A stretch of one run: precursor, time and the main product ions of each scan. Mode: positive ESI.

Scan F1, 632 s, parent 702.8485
[679.4614, 689]  [563.3765, 832]  [505.3362, 693]  [467.3091, 640]  [447.2946, 923]  [438.2858, 634]
[409.2713, 672]  [389.2542, 634]  [365.1370, 999]  [305.8742, 843]  [267.1779, 686]  [244.1657, 735]
[117.0904, 807]  [99.0798, 650]

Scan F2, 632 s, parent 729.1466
[727.6381, 61]  [727.4780, 291]  [725.8251, 134]  [725.4986, 79]  [707.4862, 60]  [707.1502, 228]
[706.8168, 420]  [706.4858, 999]  [706.1566, 599]  [687.4412, 112]  [686.4416, 409]  [685.4357, 801]
[467.8147, 67]  [389.2558, 60]

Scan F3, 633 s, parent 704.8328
[704.8304, 781]  [679.4601, 393]  [621.4196, 391]  [563.3762, 410]  [505.3306, 380]  [447.2908, 388]
[438.2869, 321]  [409.2663, 458]  [389.2529, 331]  [365.1347, 999]  [267.1756, 253]  [247.8284, 449]
[117.0919, 429]  [87.0443, 273]

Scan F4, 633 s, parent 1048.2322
[1048.2310, 999]  [1046.7084, 200]  [1046.2550, 72]  [1045.7528, 158]  [1045.2446, 133]  [1044.7275, 46]
[1044.2291, 22]  [1024.7224, 12]  [795.5479, 26]  [737.4908, 14]  [679.4642, 19]  [622.4260, 18]
[563.3741, 16]  [505.3311, 19]

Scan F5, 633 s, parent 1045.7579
[1045.7549, 999]  [1044.2186, 292]  [1024.6995, 184]  [1023.6956, 234]  [969.6784, 223]  [853.5731, 376]
[795.5520, 266]  [737.5032, 370]  [621.4230, 454]  [563.3788, 251]  [505.3345, 184]  [447.2900, 218]
[117.0916, 292]  [87.0429, 253]

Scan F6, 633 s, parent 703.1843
[679.4604, 999]  [621.4178, 774]  [563.3770, 658]  [505.3362, 585]  [496.8323, 496]  [447.2921, 613]
[438.2871, 555]  [409.2679, 533]  [389.2524, 544]  [365.1363, 764]  [186.1252, 689]  [175.1320, 503]
[117.0898, 819]  [99.0805, 505]

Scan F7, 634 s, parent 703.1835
[679.4589, 747]  [467.3082, 552]  [438.2869, 749]  [409.2629, 798]  [365.1370, 934]  [305.8710, 694]
[267.1783, 582]  [247.8303, 803]  [215.1464, 552]  [186.1247, 760]  [175.1334, 625]  [117.0910, 999]
[101.0955, 548]  [99.0804, 602]

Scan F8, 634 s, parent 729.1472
[727.4718, 738]  [726.5694, 75]  [725.8219, 164]  [725.4879, 215]  [707.4902, 160]  [707.1541, 268]
[706.8168, 388]  [706.4837, 999]  [706.1536, 763]  [687.4402, 86]  [686.4429, 389]  [685.4368, 708]
[685.3714, 77]  [337.0984, 99]

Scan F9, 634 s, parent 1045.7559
[1045.7527, 999]  [1044.2277, 281]  [1027.7211, 167]  [911.6431, 156]  [854.5826, 134]  [853.6090, 166]
[737.5030, 266]  [680.4611, 164]  [679.4534, 224]  [621.4152, 166]  [563.3880, 190]  [117.0939, 139]
[99.0811, 144]  [87.0425, 244]

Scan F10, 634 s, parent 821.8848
[821.8889, 999]  [820.2325, 464]  [819.8962, 588]  [819.5903, 165]  [819.5441, 122]  [819.2621, 133]
[818.5762, 217]  [818.2377, 212]  [803.9061, 191]  [803.5601, 326]  [803.2255, 328]  [802.8900, 538]
[706.1518, 202]  [87.0447, 242]

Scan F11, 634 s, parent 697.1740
[695.4751, 501]  [621.4213, 432]  [505.3362, 542]  [467.3088, 673]  [438.2935, 378]  [409.2675, 621]
[389.2510, 501]  [380.2494, 383]  [325.2219, 435]  [267.1756, 509]  [175.1317, 427]  [117.0907, 999]
[99.0821, 435]  [87.0443, 397]

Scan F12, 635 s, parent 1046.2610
[1046.2537, 999]  [1044.7318, 377]  [1044.2303, 590]  [969.6646, 298]  [911.6141, 301]  [853.5915, 457]
[737.5107, 318]  [679.4576, 369]  [621.4276, 500]  [505.3317, 443]  [447.2944, 298]  [389.2505, 329]
[117.0899, 284]  [99.0802, 315]

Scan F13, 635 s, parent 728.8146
[726.1690, 260]  [725.8300, 121]  [725.4948, 167]  [725.1481, 203]  [724.8068, 133]  [707.4893, 95]
[707.1548, 225]  [706.8232, 699]  [706.4896, 999]  [706.1516, 801]  [687.4415, 92]  [686.4443, 296]
[685.4371, 791]  [365.1551, 79]

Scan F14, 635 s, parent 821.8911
[821.8859, 999]  [820.2426, 549]  [819.8953, 309]  [806.2308, 90]  [803.8844, 255]  [803.5570, 99]
[803.2261, 523]  [802.8842, 620]  [706.4889, 91]  [677.4543, 88]  [337.1039, 122]  [233.1689, 90]
[175.1333, 110]  [87.0458, 159]

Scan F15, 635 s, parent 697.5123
[621.4034, 554]  [505.3400, 706]  [467.3123, 999]  [447.2928, 956]  [438.2878, 999]  [380.7458, 568]
[325.2242, 514]  [302.2071, 510]  [267.1776, 757]  [186.1263, 640]  [175.1318, 536]  [117.0905, 648]
[87.0453, 749]  [81.0306, 528]

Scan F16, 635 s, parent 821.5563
[821.5521, 999]  [819.9027, 264]  [819.5126, 72]  [818.9194, 103]  [818.6894, 59]  [818.2546, 95]
[804.5554, 66]  [803.8951, 101]  [803.5616, 169]  [803.2296, 248]  [802.8821, 382]  [706.8116, 60]
[706.1544, 79]  [87.0445, 211]

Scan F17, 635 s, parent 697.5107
[525.3510, 483]  [505.3323, 635]  [467.3088, 580]  [447.2928, 488]  [438.7843, 518]  [438.2920, 811]
[409.2668, 461]  [389.2589, 481]  [325.2254, 456]  [305.8708, 632]  [247.8308, 679]  [117.0919, 999]
[99.0796, 454]  [81.0309, 464]

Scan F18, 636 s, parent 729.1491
[727.4787, 216]  [726.5023, 96]  [726.1487, 123]  [725.8363, 144]  [725.4915, 196]  [725.1553, 187]
[708.1590, 80]  [707.1614, 335]  [706.8245, 464]  [706.4881, 999]  [706.1516, 698]  [687.4509, 135]
[686.4414, 261]  [685.4387, 623]

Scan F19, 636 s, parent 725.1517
[725.1533, 804]  [723.4990, 175]  [723.1714, 116]  [707.4883, 97]  [707.1567, 95]  [706.8135, 282]
[706.4866, 610]  [706.1528, 948]  [705.4620, 107]  [687.4467, 122]  [686.4444, 255]  [685.4392, 999]
[555.3824, 84]  [344.8935, 91]

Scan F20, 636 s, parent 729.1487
[727.4794, 545]  [726.5091, 95]  [726.1743, 113]  [725.8369, 479]  [725.4908, 446]  [725.1642, 278]
[707.4829, 204]  [707.1583, 249]  [706.8226, 598]  [706.4869, 999]  [706.1539, 793]  [687.4340, 140]
[686.4432, 395]  [685.4362, 652]

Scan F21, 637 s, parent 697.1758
[679.4615, 719]  [496.8398, 651]  [496.3388, 677]  [467.8157, 810]  [467.3052, 999]  [447.2934, 775]
[438.2873, 631]  [389.2556, 931]  [380.2484, 648]  [363.9139, 537]  [273.1877, 557]  [247.8309, 921]
[117.0898, 927]  [99.0813, 547]

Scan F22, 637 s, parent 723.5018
[723.4946, 387]  [721.6183, 126]  [721.5139, 160]  [720.5117, 210]  [720.0061, 143]  [706.4777, 372]
[706.1555, 364]  [686.4449, 325]  [685.4390, 999]  [666.7973, 111]  [365.1361, 116]  [229.1451, 163]
[200.1214, 105]  [81.0316, 109]

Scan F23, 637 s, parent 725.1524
[725.1583, 999]  [723.5048, 169]  [723.3549, 54]  [723.1679, 167]  [722.5205, 158]  [707.1584, 164]
[706.8207, 434]  [706.4890, 708]  [706.1570, 659]  [686.4402, 194]  [685.4417, 727]  [229.1432, 60]
[200.1226, 52]  [87.0429, 161]

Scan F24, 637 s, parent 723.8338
[721.7963, 89]  [721.5203, 100]  [721.4703, 67]  [720.4659, 79]  [720.1368, 66]  [706.8237, 218]
[706.4901, 356]  [706.1483, 407]  [686.4344, 181]  [685.4417, 999]  [587.5585, 84]  [337.1024, 67]
[101.0976, 95]  [87.0451, 120]

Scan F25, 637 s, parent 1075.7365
[1075.7379, 999]  [1073.7793, 105]  [1073.2290, 115]  [1073.0652, 71]  [1053.2045, 95]  [1048.7383, 90]
[1048.2302, 194]  [1047.7188, 358]  [1047.2660, 70]  [803.4759, 75]  [643.1406, 66]  [365.1385, 73]
[208.1530, 64]  [87.0444, 218]

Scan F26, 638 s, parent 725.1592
[725.1536, 999]  [723.5054, 245]  [723.1678, 105]  [722.5111, 92]  [707.1572, 188]  [706.8212, 241]
[706.4900, 514]  [706.1507, 480]  [687.4376, 60]  [686.4346, 201]  [685.4375, 467]  [389.2451, 62]
[233.1734, 75]  [87.0444, 183]

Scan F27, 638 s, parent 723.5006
[723.5071, 334]  [721.5020, 153]  [706.8079, 145]  [706.4850, 234]  [706.1509, 525]  [686.4385, 271]
[685.4382, 999]  [663.4547, 127]  [619.4082, 131]  [554.3759, 129]  [533.3245, 147]  [203.1309, 153]
[117.0930, 158]  [87.0459, 176]

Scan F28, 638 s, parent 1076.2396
[1076.2255, 999]  [1074.2385, 131]  [1073.7646, 287]  [1073.2677, 261]  [1053.7384, 71]  [1052.7268, 95]
[1048.7401, 80]  [1048.2332, 210]  [1047.7159, 210]  [1047.2111, 137]  [707.5005, 88]  [706.4977, 92]
[298.1206, 70]  [87.0429, 166]

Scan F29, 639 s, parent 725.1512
[725.1542, 999]  [723.5044, 244]  [723.1665, 225]  [706.8224, 210]  [706.4817, 377]  [706.1526, 429]
[686.4413, 174]  [685.4380, 311]  [496.3309, 57]  [244.1679, 61]  [200.1211, 50]  [117.0919, 60]
[99.0822, 47]  [87.0446, 84]

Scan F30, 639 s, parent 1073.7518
[1073.7546, 847]  [1070.7970, 330]  [1053.7081, 482]  [1053.2307, 490]  [1052.7264, 963]  [965.6986, 268]
[890.5895, 303]  [872.8799, 330]  [821.5947, 348]  [706.1267, 401]  [337.1037, 419]  [200.1253, 277]
[171.9850, 312]  [87.0436, 999]

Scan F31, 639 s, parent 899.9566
[899.9532, 999]  [898.3054, 155]  [897.9694, 111]  [897.6896, 111]  [897.5999, 100]  [896.6503, 89]
[706.4906, 91]  [554.3729, 105]  [496.8381, 86]  [467.8158, 86]  [233.1776, 100]  [226.9531, 116]
[157.1206, 88]  [99.0793, 151]

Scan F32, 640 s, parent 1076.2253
[1076.2249, 999]  [1074.2462, 165]  [1073.7446, 194]  [1073.2400, 163]  [1072.7621, 62]  [1053.7440, 55]
[1052.7252, 133]  [1048.7263, 76]  [1048.2354, 135]  [1047.6896, 58]  [967.7141, 60]  [726.2008, 53]
[101.0960, 52]  [87.0441, 74]

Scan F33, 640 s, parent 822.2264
[822.2211, 999]  [820.5627, 416]  [820.2348, 353]  [819.9145, 102]  [818.5789, 101]  [803.8790, 105]
[803.5484, 133]  [803.2280, 120]  [802.8931, 123]  [496.3340, 75]  [481.3447, 67]  [337.0978, 72]
[229.1418, 102]  [117.0884, 78]

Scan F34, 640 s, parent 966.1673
[966.1567, 999]  [964.1664, 167]  [963.6931, 451]  [963.1824, 164]  [962.1532, 109]  [945.6246, 118]
[921.6060, 113]  [803.1948, 155]  [640.9290, 97]  [371.2434, 109]  [337.1001, 106]  [226.9547, 99]
[177.1181, 94]  [157.1218, 162]

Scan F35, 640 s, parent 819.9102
[819.8983, 999]  [817.2687, 460]  [816.6893, 366]  [816.5674, 999]  [816.0653, 985]  [815.5638, 726]
[811.0975, 374]  [802.8768, 374]  [786.0128, 381]  [706.8173, 647]  [452.2859, 532]  [331.2127, 395]
[101.0944, 417]  [87.0402, 567]

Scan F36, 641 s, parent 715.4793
[713.4880, 548]  [712.4638, 731]  [712.1465, 926]  [612.4190, 744]  [505.3306, 817]  [414.3945, 597]
[337.1075, 694]  [267.1759, 780]  [226.9514, 646]  [175.1363, 853]  [149.0588, 536]  [117.0894, 999]
[87.0440, 853]  [81.0305, 731]

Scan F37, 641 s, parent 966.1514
[966.1559, 999]  [964.2036, 132]  [964.1733, 144]  [964.1198, 74]  [963.6970, 148]  [963.1839, 225]
[957.9694, 76]  [942.6392, 76]  [933.6442, 96]  [932.1498, 91]  [921.6163, 85]  [706.4817, 95]
[226.9532, 72]  [87.0437, 78]

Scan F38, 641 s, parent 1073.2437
[1073.2352, 999]  [1071.2815, 346]  [1070.0001, 232]  [1054.1746, 245]  [1053.7568, 251]  [1053.2139, 270]
[1052.7181, 226]  [988.6485, 358]  [737.5141, 251]  [697.5850, 251]  [545.3645, 245]  [341.1988, 427]
[117.0902, 320]  [87.0399, 339]

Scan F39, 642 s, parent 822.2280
[822.2308, 999]  [820.5651, 307]  [820.2292, 410]  [819.8995, 380]  [819.5949, 85]  [818.5970, 75]
[803.8856, 84]  [803.2186, 236]  [802.8976, 129]  [563.3875, 64]  [363.9167, 68]  [359.1818, 67]
[316.2029, 73]  [87.0430, 117]

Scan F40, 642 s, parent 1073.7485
[1073.7529, 999]  [1071.7953, 172]  [1071.2747, 172]  [1070.7842, 189]  [1054.2123, 163]  [1053.2378, 203]
[1053.2009, 135]  [1052.7238, 149]  [997.6607, 126]  [918.1986, 123]  [447.3110, 157]  [337.1104, 143]
[203.1292, 258]  [87.0441, 166]

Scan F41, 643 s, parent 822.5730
[822.5662, 999]  [820.9173, 475]  [820.5703, 310]  [820.2391, 312]  [819.8996, 182]  [803.8987, 97]
[803.5569, 157]  [803.2222, 246]  [802.8951, 175]  [706.4727, 107]  [583.3953, 88]  [445.2809, 97]
[337.1063, 134]  [87.0448, 96]

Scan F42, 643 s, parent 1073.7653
[1073.7570, 999]  [1071.7773, 151]  [1054.6895, 141]  [1054.2361, 161]  [1053.7153, 343]  [1052.7283, 145]
[591.3737, 138]  [337.1137, 155]  [261.1729, 141]  [203.1250, 219]  [175.1363, 141]  [145.0831, 185]
[87.0460, 219]  [81.0288, 148]

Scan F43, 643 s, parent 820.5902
[818.9232, 452]  [818.5762, 983]  [818.2365, 273]  [817.8937, 321]  [817.6021, 436]  [817.5345, 252]
[816.5669, 389]  [803.5493, 999]  [802.9022, 615]  [563.3998, 258]  [337.1047, 336]  [229.1409, 405]
[203.1350, 400]  [87.0443, 547]

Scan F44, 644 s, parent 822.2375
[822.2303, 999]  [820.5675, 289]  [820.2376, 267]  [819.9033, 227]  [819.2751, 50]  [803.8994, 61]
[803.5513, 73]  [803.2449, 104]  [802.8804, 165]  [725.5112, 50]  [496.3366, 54]  [257.1613, 65]
[175.1379, 66]  [87.0436, 56]

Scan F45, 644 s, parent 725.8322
[725.8320, 999]  [724.1776, 154]  [723.8336, 164]  [723.4993, 152]  [723.1605, 161]  [706.8130, 44]
[706.4781, 74]  [706.1410, 41]  [686.4359, 82]  [685.4371, 149]  [325.2183, 40]  [267.1815, 41]
[87.0439, 107]  [81.0311, 44]

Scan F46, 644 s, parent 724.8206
[724.8159, 999]  [723.1635, 187]  [722.5131, 63]  [710.1605, 69]  [706.8334, 80]  [706.4780, 92]
[706.1564, 80]  [685.4373, 284]  [389.2535, 73]  [305.8705, 69]  [244.1681, 64]  [117.0892, 151]
[87.0439, 192]  [81.0309, 62]

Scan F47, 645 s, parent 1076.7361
[1076.7384, 999]  [1074.7534, 132]  [1074.2533, 175]  [1074.1801, 62]  [1074.1355, 58]  [1073.7526, 252]
[1073.5498, 39]  [1073.2555, 178]  [1053.2462, 55]  [1052.7152, 39]  [233.1739, 45]  [200.1214, 49]
[175.1349, 36]  [117.0922, 50]

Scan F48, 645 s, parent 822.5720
[822.5626, 999]  [821.0489, 116]  [820.9172, 445]  [820.6501, 90]  [820.5634, 354]  [820.2336, 351]
[819.8999, 241]  [806.9080, 97]  [803.8931, 91]  [803.5755, 114]  [803.2191, 140]  [802.8719, 393]
[802.5380, 94]  [447.2958, 72]

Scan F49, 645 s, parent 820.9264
[819.2648, 561]  [818.5867, 768]  [818.2310, 828]  [817.9027, 999]  [817.5645, 372]  [816.5131, 366]
[803.2543, 396]  [802.8939, 542]  [707.4450, 414]  [429.2836, 341]  [117.0878, 335]  [101.0715, 438]
[99.0802, 548]  [87.0409, 329]

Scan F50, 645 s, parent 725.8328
[725.8291, 999]  [724.1735, 111]  [723.9919, 35]  [723.8350, 130]  [723.4971, 108]  [723.1677, 81]
[706.8254, 31]  [706.4868, 41]  [706.1469, 34]  [686.4404, 72]  [685.4359, 111]  [117.0890, 34]
[87.0429, 61]  [81.0301, 46]

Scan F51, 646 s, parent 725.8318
[725.8294, 999]  [724.2429, 29]  [724.1809, 83]  [723.8365, 110]  [723.4942, 100]  [723.1602, 54]
[706.1569, 29]  [685.4360, 91]  [679.4580, 32]  [305.8741, 35]  [302.2048, 27]  [117.0918, 30]
[99.0794, 29]  [87.0431, 41]

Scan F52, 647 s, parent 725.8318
[725.8324, 999]  [724.1763, 114]  [723.8488, 85]  [723.4907, 53]  [723.1666, 49]  [686.4416, 29]
[685.4346, 73]  [679.4615, 26]  [621.4144, 26]  [505.3339, 25]  [496.3298, 25]  [175.1322, 32]
[117.0906, 30]  [87.0445, 35]

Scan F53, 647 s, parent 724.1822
[724.1828, 999]  [685.4344, 567]  [621.4168, 293]  [525.3575, 302]  [496.3260, 261]  [447.2912, 375]
[409.2655, 246]  [383.2621, 255]  [325.2211, 257]  [302.2104, 253]  [157.1212, 263]  [117.0906, 360]
[99.0807, 403]  [87.0449, 319]

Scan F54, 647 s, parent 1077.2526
[1077.2523, 999]  [1075.7329, 419]  [1075.2793, 76]  [1074.7719, 141]  [1074.2738, 161]  [1073.7552, 111]
[1073.2350, 39]  [1053.7321, 42]  [1053.2186, 37]  [1052.7125, 47]  [854.5814, 47]  [505.3376, 33]
[117.0920, 49]  [87.0431, 85]

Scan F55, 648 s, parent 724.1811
[724.1818, 999]  [718.1707, 253]  [685.4387, 551]  [679.4601, 357]  [496.3265, 225]  [467.3086, 226]
[380.2450, 254]  [267.1787, 298]  [247.8308, 220]  [233.1751, 265]  [117.0905, 273]  [99.0792, 220]
[87.0435, 267]  [81.0315, 275]

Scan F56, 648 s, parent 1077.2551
[1077.2518, 999]  [1075.7291, 381]  [1075.6160, 23]  [1075.2770, 64]  [1074.7761, 95]  [1074.6704, 33]
[1074.2686, 92]  [1073.7478, 59]  [1052.7223, 38]  [854.5903, 26]  [679.4720, 46]  [661.4470, 22]
[226.9515, 24]  [87.0441, 56]

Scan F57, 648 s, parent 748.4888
[748.4930, 400]  [745.5555, 147]  [745.5141, 137]  [745.1661, 336]  [744.8345, 270]  [744.4949, 135]
[726.5027, 469]  [726.2565, 204]  [726.1697, 911]  [725.8357, 999]  [725.7810, 241]  [725.4926, 719]
[724.8169, 336]  [365.1356, 182]

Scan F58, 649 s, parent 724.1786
[724.1841, 999]  [718.5114, 309]  [685.4310, 514]  [679.4558, 245]  [554.3695, 364]  [496.3267, 254]
[467.3074, 317]  [447.2910, 361]  [325.2205, 241]  [247.8290, 316]  [215.1427, 311]  [117.0902, 552]
[99.0803, 291]  [87.0437, 522]

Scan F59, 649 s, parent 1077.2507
[1077.2495, 999]  [1075.7208, 206]  [1075.2745, 59]  [1074.7822, 103]  [1074.2639, 98]  [1073.7489, 39]
[1073.2449, 88]  [1053.2471, 35]  [911.6154, 21]  [853.6093, 26]  [795.5319, 25]  [738.5148, 23]
[87.0440, 58]  [81.0308, 22]

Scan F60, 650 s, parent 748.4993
[746.5164, 66]  [746.0688, 57]  [745.8372, 78]  [745.4944, 157]  [745.4400, 127]  [745.1824, 179]
[744.8211, 158]  [744.4775, 60]  [726.5726, 87]  [726.5043, 277]  [726.1578, 403]  [725.8322, 908]
[725.4971, 999]  [615.5831, 79]

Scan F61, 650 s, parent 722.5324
[685.4391, 999]  [679.4562, 739]  [621.4185, 638]  [505.3352, 649]  [496.8235, 570]  [496.3255, 570]
[447.2982, 790]  [438.2896, 885]  [409.7715, 592]  [409.2661, 730]  [325.2155, 676]  [273.1888, 576]
[244.1664, 684]  [87.0443, 584]

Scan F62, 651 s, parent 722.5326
[679.4626, 623]  [621.4203, 594]  [563.3740, 642]  [505.3344, 619]  [467.3114, 999]  [447.2928, 835]
[438.2923, 710]  [409.2690, 676]  [389.2498, 589]  [363.9124, 544]  [325.2203, 548]  [267.1833, 592]
[117.0897, 921]  [99.0792, 553]

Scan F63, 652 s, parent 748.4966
[748.4965, 137]  [746.5244, 58]  [745.5163, 87]  [745.1569, 191]  [744.8333, 383]  [744.4952, 116]
[739.1524, 52]  [726.8250, 51]  [726.5093, 398]  [726.1708, 641]  [725.8362, 991]  [725.4993, 999]
[365.1346, 75]  [87.0452, 93]

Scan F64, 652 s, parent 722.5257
[685.4345, 633]  [679.4627, 999]  [621.4269, 691]  [563.3768, 728]  [554.8789, 540]  [525.3463, 534]
[505.3384, 973]  [467.3143, 564]  [409.2673, 626]  [389.2523, 924]  [325.2229, 906]  [267.1779, 599]
[117.0903, 605]  [99.0801, 575]

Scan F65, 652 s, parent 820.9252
[820.9177, 999]  [819.2784, 190]  [818.8894, 152]  [818.5998, 169]  [818.2328, 234]  [817.5562, 234]
[796.5450, 194]  [725.8289, 270]  [641.4454, 139]  [554.3641, 169]  [525.3478, 190]  [505.3333, 224]
[496.3143, 148]  [389.2638, 146]

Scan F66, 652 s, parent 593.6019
[593.5987, 575]  [525.2983, 43]  [338.3449, 58]  [337.1104, 58]  [328.3381, 75]  [327.3367, 253]
[311.3161, 320]  [310.3126, 999]  [309.7993, 48]  [309.3267, 219]  [190.9687, 42]  [169.9605, 37]
[123.0571, 43]  [96.0094, 48]

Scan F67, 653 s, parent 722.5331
[679.4620, 975]  [554.3735, 584]  [525.3543, 639]  [505.3349, 737]  [496.3330, 748]  [467.3094, 883]
[447.2954, 879]  [409.2689, 577]  [305.8759, 999]  [273.1854, 601]  [267.1793, 890]  [186.1246, 614]
[117.0907, 732]  [99.0798, 599]

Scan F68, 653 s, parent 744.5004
[744.4986, 999]  [742.8521, 298]  [742.5164, 213]  [741.5547, 69]  [741.4964, 80]  [740.4957, 87]
[726.8479, 73]  [726.5042, 266]  [726.1675, 338]  [725.8348, 623]  [725.4973, 717]  [337.1092, 98]
[157.1210, 73]  [87.0470, 69]

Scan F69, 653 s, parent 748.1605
[745.5936, 58]  [745.5082, 134]  [745.1736, 209]  [744.8416, 335]  [744.5004, 392]  [744.1601, 122]
[726.8339, 118]  [726.5033, 225]  [726.1657, 404]  [725.8348, 999]  [725.4987, 539]  [725.1605, 53]
[615.5925, 44]  [87.0429, 62]

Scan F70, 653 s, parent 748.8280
[746.1768, 75]  [745.8343, 97]  [745.6075, 85]  [745.4827, 208]  [745.1730, 164]  [744.8361, 347]
[727.1786, 130]  [726.8414, 177]  [726.5038, 390]  [726.1645, 730]  [725.8336, 999]  [725.4972, 961]
[616.5784, 81]  [615.5812, 88]

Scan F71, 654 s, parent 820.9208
[820.9213, 999]  [818.9207, 282]  [818.5765, 271]  [817.9157, 253]  [817.7034, 249]  [817.1928, 394]
[737.4976, 260]  [615.5899, 546]  [554.3661, 256]  [467.3163, 290]  [389.2626, 293]  [267.1834, 327]
[175.1303, 435]  [117.0914, 479]

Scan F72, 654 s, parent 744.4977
[744.5027, 999]  [742.8441, 318]  [742.5169, 142]  [741.6378, 54]  [726.8502, 54]  [726.4955, 234]
[726.1605, 344]  [725.8322, 935]  [725.4958, 741]  [725.2713, 59]  [539.3597, 58]  [345.2169, 74]
[117.0887, 53]  [87.0433, 124]

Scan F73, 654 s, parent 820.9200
[820.9160, 999]  [819.2775, 395]  [818.5727, 416]  [817.8792, 395]  [817.5978, 453]  [816.8887, 427]
[725.8263, 385]  [615.5833, 562]  [612.4178, 401]  [525.3510, 884]  [505.3385, 427]  [496.8320, 546]
[496.3298, 463]  [117.0896, 473]

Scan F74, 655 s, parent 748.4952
[748.4905, 80]  [745.5081, 217]  [745.4237, 87]  [745.1740, 527]  [744.8264, 447]  [744.4941, 219]
[744.1693, 69]  [726.8271, 78]  [726.5008, 293]  [726.1683, 468]  [726.0696, 79]  [725.8328, 999]
[725.5814, 57]  [725.4974, 643]

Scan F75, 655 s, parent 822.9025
[822.9066, 999]  [821.2534, 193]  [821.0643, 39]  [820.9131, 217]  [820.5781, 266]  [820.2278, 69]
[819.8981, 64]  [725.8326, 44]  [725.5012, 41]  [612.4169, 34]  [525.3535, 39]  [505.3447, 32]
[337.1039, 35]  [175.1327, 57]

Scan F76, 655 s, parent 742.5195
[742.5157, 999]  [740.8488, 360]  [740.5109, 388]  [739.5210, 303]  [738.7744, 294]  [726.1625, 275]
[725.8392, 573]  [725.5048, 582]  [258.1619, 436]  [226.9516, 369]  [200.1190, 440]  [145.0847, 331]
[87.0440, 535]  [81.0319, 402]

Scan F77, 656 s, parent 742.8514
[741.1945, 203]  [740.8528, 257]  [739.9987, 182]  [739.8453, 368]  [726.1638, 227]  [725.8277, 380]
[725.5002, 999]  [365.1307, 209]  [337.1021, 230]  [257.1677, 147]  [203.1245, 239]  [117.0905, 293]
[115.0751, 144]  [87.0445, 431]

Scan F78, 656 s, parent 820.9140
[820.9201, 999]  [819.2696, 164]  [818.9148, 121]  [817.8829, 125]  [737.4916, 135]  [680.4619, 117]
[621.4208, 214]  [554.3720, 264]  [505.3389, 123]  [467.3108, 146]  [447.2992, 239]  [409.7664, 123]
[175.1355, 121]  [87.0440, 167]

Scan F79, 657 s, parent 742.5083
[740.8564, 321]  [739.4972, 378]  [739.0146, 399]  [738.7438, 336]  [725.8438, 326]  [725.4938, 999]
[724.7261, 274]  [705.1851, 300]  [626.9346, 264]  [305.2134, 336]  [258.1640, 300]  [115.0749, 285]
[87.0445, 952]  [81.0302, 430]

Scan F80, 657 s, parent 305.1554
[305.1552, 999]  [303.1374, 47]  [245.1049, 38]  [238.9485, 44]  [238.9126, 36]  [236.1842, 31]
[216.0287, 23]  [212.2388, 39]  [191.1438, 20]  [170.0207, 20]  [136.1108, 21]  [80.9483, 23]

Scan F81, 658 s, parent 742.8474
[742.8467, 999]  [741.2009, 206]  [739.5098, 307]  [729.1618, 165]  [728.8328, 299]  [725.8372, 176]
[725.4978, 734]  [445.2832, 151]  [337.1031, 193]  [306.2867, 193]  [203.1319, 271]  [200.1187, 452]
[157.1238, 229]  [87.0423, 667]

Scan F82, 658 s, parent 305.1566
[305.1557, 999]  [303.1390, 53]  [301.1577, 21]  [250.8683, 29]  [247.9937, 21]  [238.9721, 17]
[238.9387, 26]  [238.9146, 20]  [212.2339, 35]  [207.1178, 26]  [163.0738, 17]  [158.9629, 17]
[156.1747, 17]  [80.9478, 22]

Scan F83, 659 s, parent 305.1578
[305.1579, 999]  [303.3052, 25]  [303.1409, 32]  [303.1125, 32]  [289.1470, 23]  [218.9213, 19]
[212.2360, 37]  [182.1132, 23]  [177.0591, 33]  [153.0368, 24]  [91.0570, 73]

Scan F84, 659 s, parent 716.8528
[563.3801, 593]  [525.3502, 784]  [496.3350, 999]  [467.3127, 770]  [447.2921, 631]  [438.7894, 649]
[438.2864, 954]  [409.2658, 548]  [389.2523, 659]  [325.2175, 565]  [305.8737, 690]  [267.1803, 614]
[247.8302, 836]  [117.0903, 607]

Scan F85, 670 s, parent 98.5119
[97.0094, 91]  [96.0089, 820]  [95.9824, 35]  [95.0136, 37]  [90.9481, 186]  [88.0057, 68]
[87.0040, 999]  [77.9971, 46]  [74.9493, 35]

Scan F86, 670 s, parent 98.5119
[97.0102, 90]  [96.0093, 999]  [95.0147, 32]  [90.9468, 151]  [88.9445, 31]  [87.0044, 749]
[77.9984, 50]

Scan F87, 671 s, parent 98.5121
[97.0072, 101]  [96.0087, 695]  [94.0118, 31]  [90.9481, 94]  [89.9664, 35]  [88.9525, 79]
[88.0045, 91]  [87.0044, 999]  [86.0054, 35]  [77.9988, 40]

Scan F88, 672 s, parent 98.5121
[97.0089, 151]  [96.0094, 550]  [95.0110, 34]  [90.9468, 113]  [87.0041, 999]  [86.0062, 36]
[84.9329, 37]  [80.9731, 32]  [77.9986, 107]

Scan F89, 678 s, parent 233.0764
[233.0790, 999]  [229.9459, 161]  [212.1930, 97]  [211.9398, 570]  [210.9397, 92]  [209.9507, 145]
[208.9407, 89]  [203.9341, 75]  [193.9303, 231]  [188.9213, 161]  [170.9128, 242]  [170.8112, 86]
[161.9031, 97]  [105.0339, 398]

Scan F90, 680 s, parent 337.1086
[337.1045, 999]  [335.1962, 16]  [330.8433, 101]  [314.8738, 14]  [312.8423, 35]  [306.8647, 11]
[267.8863, 15]  [250.8844, 23]  [242.8644, 15]  [232.8658, 12]  [170.9164, 12]  [116.9942, 12]
[105.0330, 17]  [98.9852, 45]

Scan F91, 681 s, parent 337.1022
[337.1055, 999]  [332.8421, 17]  [330.8474, 113]  [312.8406, 37]  [311.8435, 12]  [309.8546, 17]
[300.8788, 19]  [297.8914, 14]  [294.8220, 19]  [268.8944, 11]  [267.8876, 19]  [262.8147, 12]
[250.8813, 10]  [98.9849, 24]

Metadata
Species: Homo sapiens
Acquired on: maXis
Study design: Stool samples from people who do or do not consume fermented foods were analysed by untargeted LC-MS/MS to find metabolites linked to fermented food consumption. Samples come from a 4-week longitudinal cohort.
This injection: material: feces
Data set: Danone fermentation study
